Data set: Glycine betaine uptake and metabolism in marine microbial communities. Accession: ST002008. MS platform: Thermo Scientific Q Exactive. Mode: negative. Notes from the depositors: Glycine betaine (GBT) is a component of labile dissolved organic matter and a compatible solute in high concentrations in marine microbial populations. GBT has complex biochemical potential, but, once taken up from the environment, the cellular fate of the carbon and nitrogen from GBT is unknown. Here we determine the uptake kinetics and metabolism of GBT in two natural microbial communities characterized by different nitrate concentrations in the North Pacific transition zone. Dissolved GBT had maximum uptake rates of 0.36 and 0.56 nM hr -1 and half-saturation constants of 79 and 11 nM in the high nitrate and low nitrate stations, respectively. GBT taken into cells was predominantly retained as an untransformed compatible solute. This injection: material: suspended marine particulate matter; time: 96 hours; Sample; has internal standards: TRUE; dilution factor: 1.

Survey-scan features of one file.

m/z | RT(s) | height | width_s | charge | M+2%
107.035 | 1020 | 3.0e6 | 4 | - | -
132.056 | 1020 | 1.6e6 | 7 | - | -
91.029 | 1020 | 1.1e6 | 7 | - | -
148.051 | 1020 | 9.6e5 | 7 | - | -
131.035 | 1020 | 8.7e5 | 7 | - | -
136.051 | 1020 | 7.6e5 | 8 | - | -
120.056 | 1020 | 7.1e5 | 5 | - | -
122.035 | 1020 | 6.7e5 | 5 | - | -
163.062 | 1020 | 6.5e5 | 4 | - | -
130.040 | 1020 | 6.2e5 | 5 | - | -
145.051 | 1021 | 1.2e6 | 7 | - | -
121.051 | 1021 | 6.3e5 | 8 | - | -
60.008 | 1023 | 1.7e6 | 55 | - | -
61.001 | 1023 | 1.2e6 | 13 | - | -
60.870 | 1025 | 6.6e5 | 9 | - | -
80.964 | 1027 | 7.9e5 | 191 | - | -
60.983 | 1031 | 1.3e6 | 10 | - | -
61.000 | 1034 | 1.6e6 | 14 | - | -
61.003 | 1034 | 9.4e5 | 4 | - | -
90.970 | 1039 | 2.0e6 | 33 | - | -
61.001 | 1039 | 1.1e6 | 6 | - | -
106.040 | 1040 | 6.8e6 | 6 | 1 | -
107.035 | 1040 | 2.5e6 | 6 | - | -
83.024 | 1040 | 2.4e6 | 6 | - | -
109.040 | 1040 | 2.2e6 | 9 | - | -
132.056 | 1040 | 1.4e6 | 7 | - | -
91.029 | 1040 | 1.3e6 | 6 | - | -
145.051 | 1040 | 1.2e6 | 6 | - | -
65.013 | 1040 | 1.2e6 | 4 | - | -
68.013 | 1040 | 1.1e6 | 4 | - | -
92.024 | 1040 | 8.8e5 | 6 | - | -
163.062 | 1040 | 8.3e5 | 5 | - | -
122.035 | 1040 | 8.0e5 | 5 | - | -
66.009 | 1040 | 7.9e5 | 7 | - | -
131.035 | 1040 | 7.3e5 | 5 | - | -
136.051 | 1040 | 7.1e5 | 9 | - | -
148.051 | 1040 | 6.7e5 | 9 | - | -
134.035 | 1040 | 6.5e5 | 5 | - | -
120.056 | 1040 | 6.3e5 | 5 | - | -
60.983 | 1045 | 1.5e6 | 4 | - | -
82.029 | 1045 | 6.9e5 | 4 | - | -
61.002 | 1046 | 8.8e5 | 9 | - | -
136.051 | 1053 | 6.3e5 | 11 | - | -
60.870 | 1054 | 6.9e5 | 8 | - | -
61.001 | 1058 | 1.4e6 | 5 | - | -
60.983 | 1060 | 1.4e6 | 8 | - | -
60.870 | 1066 | 8.0e5 | 11 | - | -
60.983 | 1066 | 1.2e6 | 8 | - | -
145.051 | 1070 | 1.2e6 | 4 | - | -
60.983 | 1072 | 1.1e6 | 16 | - | -
61.001 | 1073 | 1.2e6 | 11 | - | -
60.870 | 1078 | 7.4e5 | 7 | - | -
90.970 | 1080 | 1.8e6 | 14 | - | -
60.870 | 1082 | 7.7e5 | 4 | - | -
60.983 | 1083 | 1.4e6 | 8 | - | -
60.983 | 1088 | 1.4e6 | 14 | - | -
61.001 | 1088 | 1.2e6 | 6 | - | -
60.008 | 1090 | 1.7e6 | 99 | - | -
60.870 | 1090 | 6.5e5 | 8 | - | -
90.970 | 1092 | 1.8e6 | 14 | - | -
60.983 | 1098 | 1.3e6 | 10 | - | -
106.040 | 1098 | 4.5e6 | 24 | - | -
60.870 | 1101 | 6.8e5 | 8 | - | -
61.001 | 1108 | 1.1e6 | 19 | - | -
107.035 | 1109 | 2.9e6 | 5 | - | -
65.013 | 1109 | 1.8e6 | 4 | - | -
145.051 | 1109 | 1.5e6 | 4 | - | -
66.009 | 1109 | 9.2e5 | 5 | - | -
148.051 | 1109 | 8.7e5 | 4 | - | -
122.035 | 1109 | 7.8e5 | 4 | - | -
131.035 | 1109 | 7.4e5 | 4 | - | -
134.035 | 1109 | 6.6e5 | 4 | - | -
60.870 | 1110 | 7.6e5 | 10 | - | -
60.983 | 1113 | 1.4e6 | 15 | - | -
61.000 | 1120 | 1.5e6 | 47 | - | -
109.040 | 1122 | 2.7e6 | 10 | - | -
83.024 | 1122 | 2.5e6 | 11 | - | -
90.970 | 1122 | 2.0e6 | 25 | - | -
60.983 | 1122 | 1.4e6 | 10 | - | -
145.051 | 1122 | 1.3e6 | 4 | - | -
68.013 | 1122 | 1.0e6 | 6 | - | -
136.051 | 1122 | 9.1e5 | 7 | - | -
92.024 | 1122 | 8.9e5 | 4 | - | -
122.035 | 1122 | 7.9e5 | 5 | - | -
163.062 | 1122 | 7.1e5 | 17 | - | -
134.035 | 1122 | 6.5e5 | 6 | - | -
65.013 | 1123 | 8.4e5 | 5 | - | -
60.983 | 1130 | 1.4e6 | 16 | - | -
60.870 | 1133 | 7.0e5 | 14 | - | -
131.035 | 1135 | 8.3e5 | 4 | - | -
90.970 | 1138 | 2.0e6 | 8 | - | -
60.983 | 1141 | 1.5e6 | 8 | - | -
90.970 | 1142 | 2.2e6 | 5 | - | -
74.993 | 1142 | 2.1e6 | 334 | - | -
60.870 | 1143 | 6.3e5 | 8 | - | -
60.983 | 1144 | 1.4e6 | 4 | - | -
61.000 | 1148 | 1.5e6 | 12 | - | -
60.983 | 1150 | 1.5e6 | 11 | - | -
60.870 | 1156 | 8.0e5 | 6 | - | -
65.013 | 1161 | 1.0e6 | 6 | - | -
